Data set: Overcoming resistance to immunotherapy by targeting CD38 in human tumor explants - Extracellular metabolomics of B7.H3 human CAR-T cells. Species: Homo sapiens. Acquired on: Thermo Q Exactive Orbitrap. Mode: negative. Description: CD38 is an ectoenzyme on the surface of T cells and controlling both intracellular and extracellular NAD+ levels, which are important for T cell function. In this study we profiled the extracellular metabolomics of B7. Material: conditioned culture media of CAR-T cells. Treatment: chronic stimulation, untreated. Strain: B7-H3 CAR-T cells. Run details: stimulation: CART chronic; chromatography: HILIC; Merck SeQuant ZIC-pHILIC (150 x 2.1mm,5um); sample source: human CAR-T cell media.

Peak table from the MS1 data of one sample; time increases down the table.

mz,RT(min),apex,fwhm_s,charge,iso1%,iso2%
302.051,7.14,1.9e6,6,-,-,-
142.998,7.14,1.6e6,11,-,-,-
408.089,7.14,1.2e6,6,-,-,-
227.960,7.14,1.2e6,8,-,-,-
155.001,7.14,1.2e6,9,-,-,-
302.000,7.14,8.1e5,7,-,-,-
307.066,7.14,5.1e5,10,-,-,-
291.035,7.16,2.2e6,11,1,14,-
188.092,7.16,1.4e6,8,-,-,-
439.089,7.16,1.3e6,8,-,-,-
430.084,7.16,1.1e6,6,-,-,-
295.033,7.16,1.0e6,8,-,-,-
210.038,7.16,9.9e5,9,-,-,-
324.033,7.16,8.8e5,7,-,-,-
216.051,7.16,8.1e5,7,-,-,-
73.029,7.16,7.6e5,8,-,-,-
196.061,7.16,6.5e5,8,-,-,-
82.030,7.16,6.3e5,10,-,-,-
203.067,7.16,6.3e5,6,-,-,-
230.067,7.16,4.5e5,5,-,-,-
177.040,7.16,4.4e5,9,-,-,-
188.056,7.16,4.4e5,8,-,-,-
201.113,7.16,3.9e5,7,-,-,-
176.056,7.16,3.8e5,5,-,-,-
185.056,7.16,3.7e5,9,-,-,-
407.166,7.16,3.1e5,5,-,-,-
146.045,7.18,3.0e6,6,-,-,-
201.040,7.18,2.3e6,8,-,-,-
226.083,7.18,1.5e6,7,-,-,-
246.061,7.18,1.4e6,7,-,-,-
131.009,7.18,1.0e6,6,-,-,-
230.103,7.18,1.0e6,7,-,-,-
193.035,7.18,9.5e5,7,-,-,-
163.024,7.18,9.0e5,7,-,-,-
275.057,7.18,8.7e5,5,-,-,-
273.072,7.18,7.6e5,21,-,-,-
98.024,7.18,7.5e5,79,-,-,-
198.040,7.18,6.9e5,13,-,-,-
156.030,7.18,6.7e5,13,-,-,-
287.040,7.18,6.4e5,8,-,-,-
228.087,7.18,6.2e5,7,-,-,-
169.087,7.18,5.9e5,10,-,-,-
102.056,7.18,5.8e5,13,-,-,-
272.058,7.18,5.4e5,5,-,-,-
152.035,7.18,5.4e5,10,-,-,-
369.007,7.18,4.9e5,7,-,-,-
452.140,7.18,4.3e5,7,-,-,-
116.035,7.18,4.3e5,21,-,-,-
221.066,7.18,4.2e5,18,-,-,-
137.024,7.18,3.9e5,11,-,-,-
438.092,7.18,3.9e5,9,-,-,-
258.098,7.18,3.9e5,7,-,-,-
110.024,7.18,3.7e5,20,-,-,-
283.085,7.18,3.3e5,6,-,-,-
109.040,7.18,3.2e5,20,-,-,-
339.123,7.18,3.2e5,13,-,-,-
91.740,7.18,2.6e5,10,-,-,-
365.036,7.20,2.5e6,8,-,-,-
128.019,7.20,2.5e6,6,-,-,-
128.043,7.20,2.0e6,9,-,-,-
231.050,7.20,2.0e6,11,-,-,-
259.129,7.20,1.8e6,9,-,-,-
128.050,7.20,1.3e6,10,-,-,-
228.098,7.20,1.3e6,8,-,-,-
116.067,7.20,1.2e6,8,-,-,-
127.004,7.20,1.0e6,10,-,-,-
319.048,7.20,1.0e6,5,-,-,-
329.051,7.20,9.4e5,8,-,-,-
83.014,7.20,9.1e5,7,-,-,-
149.045,7.20,8.7e5,7,-,-,-
163.061,7.20,8.3e5,7,-,-,-
345.063,7.20,7.8e5,5,-,-,-
317.068,7.20,7.4e5,5,-,-,-
331.067,7.20,7.4e5,13,-,-,-
417.067,7.20,7.2e5,7,-,-,-
389.053,7.20,7.0e5,3,-,-,-
293.114,7.20,7.0e5,6,-,-,-
344.043,7.20,6.9e5,5,-,-,-
247.063,7.20,6.9e5,5,-,-,-
155.009,7.20,6.8e5,7,-,-,-
274.056,7.20,6.5e5,15,-,-,-
347.042,7.20,6.3e5,5,-,-,-
303.053,7.20,6.1e5,7,-,-,-
155.046,7.20,6.1e5,7,-,-,-
363.056,7.20,6.0e5,7,-,-,-
247.045,7.20,5.7e5,11,-,-,-
377.072,7.20,5.6e5,7,-,-,-
197.056,7.20,5.4e5,10,-,-,-
116.066,7.20,5.2e5,7,-,-,-
292.082,7.20,5.0e5,7,-,-,-
270.046,7.20,4.9e5,9,-,-,-
210.088,7.20,4.7e5,6,-,-,-
213.040,7.20,4.2e5,11,-,-,-
273.061,7.20,3.9e5,11,-,-,-
381.084,7.20,3.6e5,8,-,-,-
422.093,7.20,3.3e5,7,-,-,-
299.113,7.20,3.2e5,9,-,-,-
137.035,7.20,3.0e5,11,-,-,-
200.092,7.20,2.8e5,8,-,-,-
383.046,7.22,2.5e6,7,-,-,-
